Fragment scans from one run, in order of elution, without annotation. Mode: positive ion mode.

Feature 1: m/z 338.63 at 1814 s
mass/charge,height
121.48,0.04
149.42,0.11
163.34,0.07
177.34,0.06
219.32,0.05
233.40,0.05
247.30,0.07
254.32,0.07
262.26,0.07
268.30,0.05
276.18,0.05
284.89,0.04
291.26,0.05
300.83,0.07
303.34,0.71
304.36,0.20
307.16,0.06
319.18,0.06
320.36,0.06
321.33,1.00
321.68,0.06
322.28,0.21

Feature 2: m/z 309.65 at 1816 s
mass/charge,height
117.39,0.25
119.88,0.27
191.03,0.16
209.31,0.38
219.00,0.21
221.31,1.00
221.63,0.24
231.13,0.73
238.63,0.34
248.32,0.18
249.41,0.21
252.15,0.58
253.33,0.34
275.42,0.33
288.38,0.18
291.20,0.62
292.24,0.35
293.23,0.17
293.79,0.43
295.26,0.22
295.76,0.20
306.63,0.49

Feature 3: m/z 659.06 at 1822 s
mass/charge,height
331.11,0.27
366.50,0.26
391.17,0.36
426.25,0.30
469.39,0.24
503.39,0.50
548.58,0.26
551.26,0.31
616.77,0.30
622.58,0.34
625.50,0.25
636.27,0.75
636.80,0.66
637.13,0.37
638.74,0.27
639.82,0.45
640.43,1.00
641.04,0.67
641.43,0.62
643.58,0.47
647.69,0.27
648.18,0.39

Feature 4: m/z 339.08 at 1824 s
mass/charge,height
111.53,0.04
163.39,0.04
177.57,0.04
184.39,0.03
191.31,0.05
226.37,0.04
233.26,0.03
237.28,0.03
240.33,0.05
247.40,0.09
269.29,0.05
297.25,0.04
303.38,0.68
303.67,0.12
304.35,0.15
309.34,0.04
319.97,0.10
320.35,0.13
321.36,1.00
321.67,0.12
322.34,0.21
322.53,0.04

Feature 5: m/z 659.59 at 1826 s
mass/charge,height
349.10,0.66
353.36,0.31
366.38,0.40
391.19,0.46
444.26,0.24
527.36,0.24
559.49,0.24
598.89,0.27
605.05,0.25
626.77,0.32
635.47,0.50
636.06,0.73
636.54,0.53
640.66,0.35
641.58,0.38
642.67,0.41
643.32,0.42
644.15,0.47
646.70,0.33
648.84,0.30
651.63,0.26
657.53,1.00

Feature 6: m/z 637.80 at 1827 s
mass/charge,height
366.45,0.02
469.17,0.02
513.33,0.01
525.23,0.36
525.46,0.04
526.21,0.13
527.23,0.03
553.37,0.04
581.29,1.00
581.54,0.07
582.22,0.31
582.51,0.02
583.26,0.06
616.67,0.01
619.05,0.02
621.40,0.01

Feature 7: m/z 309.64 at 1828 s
mass/charge,height
111.33,0.09
161.50,0.11
191.24,0.09
199.08,0.09
221.28,1.00
222.43,0.15
233.26,0.17
251.26,0.08
252.76,0.11
253.54,0.16
264.01,0.10
268.13,0.11
271.13,0.09
272.02,0.15
272.62,0.19
275.35,0.15
283.26,0.11
291.11,0.23
293.34,0.30
299.29,0.09
299.76,0.28
300.33,0.09

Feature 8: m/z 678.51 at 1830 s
mass/charge,height
506.46,0.06
507.57,0.02
523.56,0.06
524.60,0.03
535.59,0.02
537.57,1.00
537.83,0.15
538.53,0.34
538.81,0.05
539.47,0.02
621.29,0.02
645.25,0.03
655.53,0.03
656.39,0.01
657.39,0.02
658.40,0.02
659.44,0.02
660.48,0.02
660.91,0.02
661.61,0.01
662.35,0.02
665.51,0.02

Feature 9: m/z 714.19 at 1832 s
mass/charge,height
403.36,0.19
525.34,0.30
526.41,0.72
527.31,0.76
528.44,0.23
537.41,0.30
538.42,0.17
539.37,0.43
571.51,1.00
572.59,0.52
573.54,0.69
574.55,0.21
656.42,0.31
657.50,0.25
669.52,0.95
670.55,0.27
671.57,0.48
672.55,0.17
694.67,0.31
695.66,0.47
695.89,0.17
696.51,0.29

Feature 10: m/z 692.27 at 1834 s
mass/charge,height
299.24,0.04
520.61,0.05
535.53,0.04
537.61,0.15
538.63,0.04
549.57,1.00
549.82,0.11
550.56,0.39
550.80,0.04
551.55,0.86
551.81,0.08
552.55,0.31
553.58,0.02
643.29,0.02
644.34,0.06
645.36,0.03
661.36,0.02
670.42,0.06
674.27,0.03
676.82,0.02
677.46,0.03
680.63,0.02

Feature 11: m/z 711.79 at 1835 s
mass/charge,height
302.07,0.18
335.28,0.20
525.41,1.00
526.38,0.25
527.36,0.38
537.39,0.42
538.48,0.27
549.49,0.14
571.49,0.70
572.56,0.25
573.43,0.15
655.39,0.19
669.52,0.35
689.70,0.22
690.37,0.18
692.43,0.15
693.48,0.29
694.59,0.48
695.46,0.34
695.89,0.14
709.53,0.33
710.08,0.15

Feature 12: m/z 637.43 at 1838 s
mass/charge,height
469.11,0.01
525.25,0.45
525.53,0.02
526.21,0.18
527.19,0.03
553.29,0.02
581.30,1.00
581.54,0.10
582.24,0.31
582.53,0.01
583.29,0.06

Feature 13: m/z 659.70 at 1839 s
mass/charge,height
366.49,0.33
391.13,1.00
489.49,0.36
492.50,0.38
503.44,0.38
534.51,0.33
581.66,0.56
586.38,0.54
612.53,0.40
622.03,0.37
623.09,0.66
629.29,0.44
635.51,0.31
636.42,0.66
636.93,0.31
638.55,0.54
640.63,0.49
641.45,0.44
642.55,0.48
643.29,0.82
643.71,0.35
657.88,0.46

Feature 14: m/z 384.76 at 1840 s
mass/charge,height
296.44,0.25
313.20,0.42
314.26,0.26
320.43,0.44
325.23,0.40
328.61,0.39
336.39,0.24
337.32,1.00
338.27,0.28
339.28,0.55
340.06,0.42
343.17,0.26
343.77,0.49
346.76,0.26
347.22,0.37
353.13,0.28
360.26,0.22
365.20,0.56
366.24,0.81
367.22,0.47
368.28,0.60
376.08,0.24

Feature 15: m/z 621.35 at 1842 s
mass/charge,height
339.29,0.07
358.76,0.08
437.33,0.07
493.41,0.11
509.20,0.19
510.26,0.08
560.82,0.07
563.42,0.11
565.28,0.63
566.30,0.17
567.23,0.20
601.46,0.15
602.11,0.10
602.69,0.11
603.39,0.25
603.87,0.10
607.44,0.11
608.14,0.13
610.63,0.07
619.48,1.00
619.82,0.07
621.39,0.08

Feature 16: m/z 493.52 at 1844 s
mass/charge,height
177.22,0.11
195.18,0.74
299.33,0.20
309.33,0.06
338.44,0.13
339.32,0.15
366.43,0.15
401.23,0.55
402.26,0.14
408.51,0.12
422.49,0.47
422.86,0.05
425.16,0.04
448.38,0.05
473.40,0.05
474.36,0.05
475.27,0.93
476.32,0.25
477.40,0.13
478.53,0.10
479.54,1.00
479.81,0.11

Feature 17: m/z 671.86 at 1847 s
mass/charge,height
461.38,0.29
466.50,0.29
493.33,0.38
551.52,0.29
620.35,0.56
621.18,0.41
622.36,0.36
624.13,0.49
629.15,0.27
629.84,0.42
637.66,0.31
648.18,0.31
650.21,0.47
651.04,0.63
651.50,1.00
652.25,0.45
653.01,0.43
654.84,0.72
655.31,0.58
658.52,0.46
666.01,0.29
669.53,0.54

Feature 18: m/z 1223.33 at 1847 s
mass/charge,height
716.12,0.04
716.92,0.02
878.10,0.21
879.06,0.02
1040.17,0.45
1040.43,0.04
1041.20,0.08
1222.93,1.00
1223.18,0.37

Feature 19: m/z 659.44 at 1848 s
mass/charge,height
329.41,0.23
366.42,0.24
385.00,0.26
391.13,1.00
402.63,0.29
479.30,0.26
503.53,0.29
546.53,0.25
554.38,0.34
620.76,0.24
622.29,0.24
623.17,0.45
625.38,0.46
636.30,0.31
636.52,0.23
637.06,0.56
640.13,0.23
640.93,0.47
641.51,0.68
643.37,0.42
644.15,0.41
645.92,0.29

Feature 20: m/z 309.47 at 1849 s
mass/charge,height
111.30,0.09
165.51,0.18
221.27,1.00
222.10,0.09
227.38,0.13
243.00,0.26
250.22,0.14
252.01,0.07
253.27,0.14
254.29,0.07
262.00,0.08
264.20,0.19
265.10,0.11
273.26,0.08
275.21,0.10
278.38,0.08
279.38,0.11
291.22,0.24
292.06,0.13
293.16,0.40
296.01,0.08
299.63,0.08

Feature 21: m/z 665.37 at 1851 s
mass/charge,height
337.34,0.05
339.41,0.26
340.38,0.04
475.34,0.06
495.38,0.05
523.52,1.00
523.79,0.09
524.47,0.40
525.52,0.05
551.39,0.16
552.42,0.08
555.32,0.07
603.52,0.04
607.46,0.22
608.45,0.07
627.51,0.04
629.30,0.12
641.06,0.07
645.33,0.11
646.48,0.04
647.31,0.26
663.52,0.25

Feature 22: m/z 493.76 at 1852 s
mass/charge,height
177.18,0.09
195.19,0.39
195.47,0.06
299.34,0.12
339.43,0.05
367.42,0.03
401.29,0.38
402.29,0.08
408.50,0.10
419.36,0.03
422.50,0.57
422.85,0.04
425.18,0.06
447.51,0.03
460.78,0.05
475.31,0.73
476.29,0.10
477.40,0.12
478.53,0.07
479.55,1.00
479.81,0.10
481.55,0.05

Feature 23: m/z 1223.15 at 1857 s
mass/charge,height
716.01,0.03
858.07,0.02
878.11,0.13
1040.10,0.40
1211.88,0.02
1223.00,1.00
1223.27,0.19

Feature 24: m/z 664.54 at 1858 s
mass/charge,height
337.44,0.06
339.35,0.34
475.35,0.09
495.28,0.05
523.56,1.00
523.80,0.09
524.53,0.39
551.36,0.26
552.35,0.04
555.27,0.06
607.42,0.27
608.44,0.05
627.26,0.04
629.36,0.04
640.95,0.05
641.44,0.05
644.37,0.06
645.29,0.08
646.14,0.04
647.34,0.14
647.66,0.04
650.85,0.05

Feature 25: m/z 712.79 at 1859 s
mass/charge,height
335.22,0.18
469.33,0.17
525.41,1.00
526.44,0.18
527.43,0.32
537.42,0.51
538.46,0.20
539.45,0.22
551.57,0.22
559.48,0.29
571.53,0.57
572.50,0.27
573.52,0.63
655.47,0.20
669.55,0.54
671.53,0.48
689.96,0.20
692.75,0.16
693.47,0.43
694.68,0.24
695.04,0.19
695.56,0.22

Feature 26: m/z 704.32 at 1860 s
mass/charge,height
299.27,0.13
549.57,0.55
550.61,0.17
551.63,0.26
561.48,0.19
563.57,1.00
563.83,0.12
564.57,0.37
566.84,0.14
601.26,0.11
605.53,0.36
606.54,0.19
611.26,0.12
612.21,0.17
636.11,0.11
659.48,0.24
684.86,0.16
685.53,0.27
686.43,0.22
687.65,0.16
689.88,0.11
702.48,0.15

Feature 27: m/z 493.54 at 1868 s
mass/charge,height
177.22,0.08
195.15,0.43
299.32,0.16
338.40,0.10
339.32,0.08
366.48,0.06
367.45,0.07
401.28,0.38
402.31,0.08
408.43,0.10
419.23,0.06
422.50,0.37
425.11,0.11
426.08,0.04
439.50,0.04
474.38,0.05
475.33,0.67
475.66,0.08
476.34,0.15
477.41,0.09
479.56,1.00
479.80,0.11

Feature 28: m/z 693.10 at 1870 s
mass/charge,height
520.59,0.05
521.55,0.02
537.57,0.09
538.65,0.05
549.64,0.05
550.63,0.41
551.59,1.00
551.85,0.12
552.53,0.33
552.78,0.05
553.58,0.05
600.21,0.02
643.33,0.03
644.31,0.04
645.32,0.03
670.22,0.03
671.14,0.03
674.49,0.02
675.07,0.03
675.44,0.02
676.55,0.02
677.00,0.02

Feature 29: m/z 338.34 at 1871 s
mass/charge,height
135.41,0.03
137.43,0.04
149.41,0.05
163.46,0.03
177.49,0.05
184.39,0.04
205.41,0.04
233.41,0.05
237.28,0.04
247.28,0.04
261.24,0.04
268.44,0.05
300.80,0.04
302.36,0.03
303.37,1.00
304.33,0.23
319.33,0.10
320.33,0.07
321.36,0.89
321.63,0.04
322.34,0.22
328.76,0.04

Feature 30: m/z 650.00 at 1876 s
mass/charge,height
187.29,0.17
227.26,0.21
325.36,0.40
463.47,0.65
464.50,0.20
499.35,0.41
509.54,0.16
515.30,0.29
553.44,0.23
567.44,0.61
568.41,0.23
579.45,0.19
593.47,0.24
595.42,0.18
626.26,0.22
627.10,0.22
631.57,1.00
631.81,0.18
632.51,0.33
633.23,0.28
634.41,0.20
636.59,0.26

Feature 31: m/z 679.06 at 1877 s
mass/charge,height
506.61,0.05
507.58,0.03
523.56,0.08
524.61,0.04
537.58,1.00
537.82,0.21
538.54,0.40
538.80,0.04
539.58,0.06
552.38,0.01
604.22,0.02
608.89,0.01
611.06,0.01
618.28,0.01
621.32,0.01
633.89,0.01
645.29,0.02
655.53,0.02
656.13,0.01
659.31,0.01
660.50,0.03
677.56,0.09

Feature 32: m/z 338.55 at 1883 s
mass/charge,height
135.49,0.04
142.41,0.03
149.38,0.04
163.51,0.05
191.31,0.06
199.28,0.04
207.48,0.04
240.34,0.05
245.26,0.03
254.33,0.06
268.30,0.07
282.39,0.04
298.51,0.05
302.57,0.05
303.36,0.74
303.62,0.09
304.35,0.20
319.18,0.05
320.34,0.08
321.37,1.00
321.64,0.05
322.34,0.17

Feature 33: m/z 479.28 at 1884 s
mass/charge,height
321.38,0.09
324.42,0.06
339.26,0.04
373.16,0.03
387.30,0.03
407.18,0.03
410.90,0.07
421.38,0.16
422.38,0.06
423.39,0.04
439.10,0.03
443.28,0.03
459.34,0.04
460.75,0.04
461.51,1.00
461.77,0.05
462.42,0.33
462.68,0.06
463.54,0.11
463.92,0.04
464.42,0.05
468.81,0.04

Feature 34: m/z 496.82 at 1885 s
mass/charge,height
408.44,0.13
408.80,0.01
409.48,0.03
410.83,0.01
411.39,0.02
422.51,0.31
422.88,0.01
423.50,0.15
424.52,0.03
439.50,0.05
440.51,0.02
473.64,0.02
477.42,0.03
478.57,0.05
479.56,1.00
479.83,0.14
480.51,0.34
480.79,0.04
481.53,0.04
482.21,0.02
483.41,0.02
484.77,0.02

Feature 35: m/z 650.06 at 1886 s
mass/charge,height
187.23,0.20
227.25,0.27
325.34,0.46
361.24,0.22
431.32,0.23
463.48,0.94
464.55,0.30
485.49,0.23
497.31,0.21
499.43,0.59
509.42,0.28
515.21,0.27
525.36,0.23
567.45,0.60
593.42,0.34
620.53,0.24
626.35,0.31
627.09,0.30
631.57,1.00
632.60,0.51
633.36,0.23
634.43,0.19

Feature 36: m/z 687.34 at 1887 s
mass/charge,height
331.02,0.49
349.06,0.70
503.33,0.15
533.30,0.42
545.49,0.43
546.48,0.23
587.49,0.53
588.53,0.14
589.56,0.20
595.29,0.18
619.51,0.25
643.48,0.49
644.47,0.29
655.05,0.15
664.89,0.25
667.37,0.30
667.77,0.16
669.40,1.00
669.81,0.17
670.41,0.31
673.14,0.14
676.66,0.15

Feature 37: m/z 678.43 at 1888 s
mass/charge,height
481.26,0.01
506.56,0.04
507.53,0.02
523.55,0.07
524.47,0.02
535.56,0.02
537.55,1.00
537.80,0.13
538.53,0.36
538.78,0.03
539.59,0.02
580.51,0.01
619.50,0.02
630.51,0.01
631.39,0.01
645.24,0.03
655.52,0.03
655.99,0.02
659.23,0.02
660.14,0.02
665.69,0.02
676.53,0.01

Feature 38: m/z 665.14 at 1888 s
mass/charge,height
339.36,0.22
340.40,0.04
475.35,0.05
493.50,0.03
523.54,1.00
523.77,0.11
524.54,0.34
525.58,0.07
551.39,0.18
552.40,0.06
555.20,0.03
607.46,0.15
607.76,0.03
608.40,0.03
629.37,0.06
640.85,0.07
641.40,0.12
645.29,0.13
647.36,0.18
647.68,0.05
648.36,0.06
663.53,0.26

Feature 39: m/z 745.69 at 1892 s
mass/charge,height
324.46,0.48
422.21,0.28
423.19,0.22
445.48,0.20
561.64,0.24
575.45,0.21
603.61,1.00
604.64,0.30
645.51,0.31
659.42,0.27
676.41,0.29
677.66,0.41
678.47,0.24
698.06,0.27
724.32,0.24
727.66,0.23
728.34,0.31
729.05,0.20
735.05,0.82
735.54,0.91
736.09,0.20
743.53,0.45

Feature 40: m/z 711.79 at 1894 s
mass/charge,height
401.19,0.13
439.22,0.13
525.42,0.66
526.34,0.19
537.44,0.49
538.45,0.21
539.45,0.12
554.57,0.15
571.50,1.00
572.51,0.31
573.54,0.16
611.55,0.17
613.62,0.17
655.42,0.15
669.49,0.58
671.48,0.16
689.88,0.30
691.39,0.12
693.42,0.36
694.87,0.34
695.83,0.13
709.55,0.31

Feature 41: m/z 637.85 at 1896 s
mass/charge,height
469.16,0.01
525.25,0.48
525.53,0.03
526.23,0.16
527.23,0.04
581.31,1.00
581.55,0.18
582.21,0.30
582.43,0.05
583.24,0.05
600.95,0.01

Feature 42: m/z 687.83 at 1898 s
mass/charge,height
257.12,0.25
331.02,0.38
349.04,0.63
523.59,0.16
533.25,0.33
545.55,0.33
546.51,0.21
587.45,0.26
588.49,0.17
595.26,0.17
643.52,0.61
644.46,0.20
664.97,0.22
665.42,0.15
666.03,0.18
667.76,0.21
669.33,1.00
670.29,0.32
670.94,0.19
672.97,0.25
675.93,0.27
678.39,0.21

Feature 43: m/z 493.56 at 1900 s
mass/charge,height
177.22,0.06
195.19,0.48
299.39,0.13
339.31,0.06
366.48,0.08
367.46,0.04
401.25,0.32
402.25,0.05
408.51,0.11
422.48,0.54
425.16,0.06
469.43,0.04
471.04,0.04
475.31,0.62
475.65,0.06
476.33,0.13
477.24,0.07
477.60,0.05
478.71,0.04
479.56,1.00
479.88,0.06
481.88,0.04

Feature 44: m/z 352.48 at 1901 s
mass/charge,height
151.30,0.03
209.18,0.03
210.36,0.07
217.08,0.04
226.23,0.05
227.03,0.04
289.39,0.03
299.21,0.03
300.31,0.02
317.32,0.10
321.26,0.04
329.37,1.00
329.70,0.04
330.36,0.21
331.29,0.03
333.38,0.05
334.27,0.17
335.30,0.50
335.71,0.03
336.30,0.13
337.20,0.03
344.63,0.03

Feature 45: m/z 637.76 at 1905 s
mass/charge,height
469.19,0.02
525.23,0.43
525.52,0.03
526.22,0.14
527.28,0.03
581.30,1.00
581.55,0.11
582.26,0.28
582.53,0.03
583.29,0.05

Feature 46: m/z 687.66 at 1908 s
mass/charge,height
257.08,0.19
331.05,0.59
349.04,0.86
366.41,0.21
441.30,0.17
533.30,0.36
534.36,0.20
545.51,0.66
546.48,0.19
587.45,0.19
589.56,0.15
595.33,0.36
619.55,0.23
641.47,0.24
643.44,0.83
644.45,0.21
653.39,0.15
664.91,0.15
665.51,0.39
667.50,0.16
669.36,1.00
670.43,0.29

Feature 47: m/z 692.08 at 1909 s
mass/charge,height
299.40,0.02
520.54,0.02
535.55,0.05
536.56,0.02
537.60,0.10
538.61,0.03
548.82,0.01
549.59,0.99
549.88,0.07
550.58,0.35
551.57,1.00
551.82,0.12
552.54,0.30
556.85,0.02
643.33,0.01
644.38,0.02
645.50,0.01
673.70,0.01
676.75,0.01
680.44,0.01
689.86,0.01
690.24,0.01

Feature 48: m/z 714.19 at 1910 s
mass/charge,height
526.35,0.20
527.35,0.38
538.43,0.22
539.39,0.17
551.51,0.20
571.49,0.85
572.52,0.23
573.54,1.00
574.57,0.26
615.46,0.15
655.44,0.23
657.48,0.26
659.35,0.17
669.54,0.69
670.51,0.36
671.48,0.88
672.57,0.19
689.78,0.23
690.29,0.22
694.47,0.42
694.97,0.17
695.46,0.23

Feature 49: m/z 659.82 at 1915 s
mass/charge,height
349.10,0.16
383.26,0.16
391.19,1.00
392.23,0.23
474.57,0.15
503.48,0.21
559.41,0.32
603.38,0.23
605.13,0.15
622.28,0.18
623.88,0.18
626.02,0.19
627.51,0.15
629.55,0.16
633.03,0.21
636.58,0.21
639.44,0.19
640.75,0.18
643.58,0.33
644.19,0.34
646.13,0.16
650.92,0.24

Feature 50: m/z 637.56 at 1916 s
mass/charge,height
469.20,0.01
525.27,0.42
525.56,0.03
526.28,0.14
527.32,0.03
581.32,1.00
581.56,0.16
582.23,0.32
582.45,0.04
583.22,0.05

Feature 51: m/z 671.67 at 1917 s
mass/charge,height
392.16,0.69
434.51,0.54
571.44,0.99
572.39,0.44
573.52,0.66
603.10,0.54
621.31,0.56
622.28,0.63
623.78,0.45
627.01,0.73
641.00,0.64
641.30,0.50
642.30,0.47
646.88,0.45
648.66,0.64
650.32,0.74
650.80,0.43
653.26,0.54
654.65,0.40
655.82,0.64
663.38,0.41
669.53,1.00

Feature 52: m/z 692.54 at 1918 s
mass/charge,height
299.28,0.01
420.95,0.01
520.57,0.04
521.66,0.02
535.57,0.05
537.63,0.11
538.63,0.05
549.59,0.88
549.83,0.06
550.57,0.32
550.86,0.05
551.57,1.00
551.83,0.14
552.54,0.34
552.80,0.05
553.55,0.02
625.98,0.01
643.30,0.01
644.28,0.02
670.56,0.01
673.70,0.01
676.75,0.01

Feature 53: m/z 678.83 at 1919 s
mass/charge,height
506.56,0.06
507.62,0.01
523.53,0.06
524.59,0.02
536.62,0.01
537.56,1.00
537.83,0.14
538.53,0.44
538.81,0.03
539.49,0.06
619.44,0.01
631.48,0.01
632.40,0.01
645.29,0.02
647.23,0.01
659.42,0.02
660.36,0.02
660.81,0.01
661.44,0.01
662.25,0.02
668.26,0.01

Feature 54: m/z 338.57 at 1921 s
mass/charge,height
135.50,0.04
149.42,0.05
177.38,0.04
191.24,0.03
205.24,0.04
209.34,0.04
219.22,0.04
233.36,0.04
247.20,0.05
254.37,0.04
268.37,0.04
282.33,0.05
302.49,0.03
303.40,0.78
303.69,0.07
304.41,0.20
319.38,0.05
320.34,0.07
321.39,1.00
322.40,0.19
322.64,0.03
331.26,0.03

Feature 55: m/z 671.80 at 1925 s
mass/charge,height
297.26,0.24
349.01,0.28
392.36,0.27
531.43,0.27
532.27,0.20
571.46,0.24
572.55,0.30
573.50,0.52
574.47,0.21
604.52,0.44
621.00,0.26
622.11,0.49
626.18,0.44
630.76,0.29
635.88,0.25
641.54,0.23
643.13,0.21
651.36,0.53
653.17,0.27
655.28,0.52
662.96,0.22
669.59,1.00

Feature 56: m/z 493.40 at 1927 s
mass/charge,height
177.21,0.09
195.17,0.77
299.31,0.18
338.45,0.10
339.38,0.17
366.44,0.11
367.41,0.05
401.24,0.47
402.28,0.08
407.46,0.07
408.49,0.15
422.49,0.51
425.16,0.11
426.20,0.06
469.94,0.05
475.29,1.00
476.23,0.24
476.51,0.05
477.52,0.11
478.58,0.17
479.56,1.00
479.82,0.11

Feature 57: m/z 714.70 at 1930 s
mass/charge,height
526.49,0.24
527.38,0.31
538.42,0.16
551.50,0.21
552.56,0.12
559.55,0.15
571.52,0.81
572.52,0.33
573.56,0.77
574.57,0.20
575.54,0.17
657.54,0.23
659.38,1.00
669.53,0.70
670.49,0.22
671.53,0.61
672.54,0.20
680.26,0.12
694.59,0.25
695.55,0.30
697.50,0.16
698.51,0.19

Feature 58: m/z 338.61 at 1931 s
mass/charge,height
135.54,0.05
149.40,0.05
163.40,0.04
191.37,0.03
205.39,0.03
219.36,0.03
221.42,0.04
233.36,0.06
240.36,0.03
247.41,0.05
254.36,0.04
261.39,0.03
268.33,0.06
282.35,0.04
303.36,0.85
303.63,0.06
304.36,0.14
305.33,0.04
320.29,0.05
321.35,1.00
321.61,0.08
322.33,0.23

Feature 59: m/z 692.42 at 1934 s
mass/charge,height
299.34,0.01
520.62,0.03
521.65,0.02
535.57,0.05
536.59,0.02
537.61,0.08
538.61,0.05
549.60,0.88
549.91,0.07
550.58,0.32
550.84,0.04
551.55,1.00
551.81,0.14
552.53,0.42
552.80,0.05
553.57,0.02
556.79,0.01
644.38,0.02
646.61,0.02
672.50,0.02
675.34,0.01
676.56,0.04

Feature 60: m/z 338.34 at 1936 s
mass/charge,height
121.55,0.04
149.44,0.08
163.46,0.08
177.45,0.06
191.41,0.05
205.39,0.06
207.35,0.05
219.29,0.07
233.24,0.06
247.35,0.04
254.43,0.06
265.39,0.04
302.33,0.05
303.37,0.94
303.64,0.04
304.40,0.17
319.30,0.10
320.29,0.09
321.36,1.00
321.65,0.07
322.37,0.17
331.13,0.04

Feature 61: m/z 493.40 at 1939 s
mass/charge,height
177.21,0.10
195.14,0.65
299.32,0.11
338.48,0.22
339.31,0.08
366.42,0.23
401.22,0.47
402.21,0.10
408.45,0.18
422.49,0.50
425.15,0.21
463.46,0.08
469.42,0.14
470.00,0.12
471.59,0.07
474.28,0.06
475.26,0.68
476.27,0.19
477.31,0.11
478.77,0.17
479.52,1.00
479.80,0.09

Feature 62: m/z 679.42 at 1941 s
mass/charge,height
506.55,0.04
507.64,0.01
523.58,0.08
524.59,0.03
537.56,1.00
537.82,0.10
538.54,0.41
539.55,0.08
597.21,0.01
631.62,0.01
635.31,0.01
660.58,0.01
662.12,0.01
677.58,0.11

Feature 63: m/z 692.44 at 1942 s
mass/charge,height
299.28,0.02
353.34,0.01
520.60,0.03
521.59,0.01
535.61,0.04
536.59,0.01
537.59,0.09
538.60,0.05
549.63,0.84
550.59,0.29
551.57,1.00
552.54,0.38
553.54,0.03
557.14,0.01
600.26,0.01
644.39,0.01
645.51,0.02
670.48,0.01
671.03,0.01
674.88,0.02
675.35,0.01
678.90,0.01

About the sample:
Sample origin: Actinobacteria
Acquired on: amaZon ETD
Preparation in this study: 1 L cultures in IPS-2 medium extracted with EtOAc or BuOH; 100 ug analysed by LC-MS/MS on amaZon ETD ion trap.
Medium: IPS-2
Strain: CNT335
Method: amaZon ETD ion trap
Extract: butanol
Title: actinomycete CNQ796, CNQ027, CNP993, CNP994, CNT335, CNX449, CNX657 extracts
Repository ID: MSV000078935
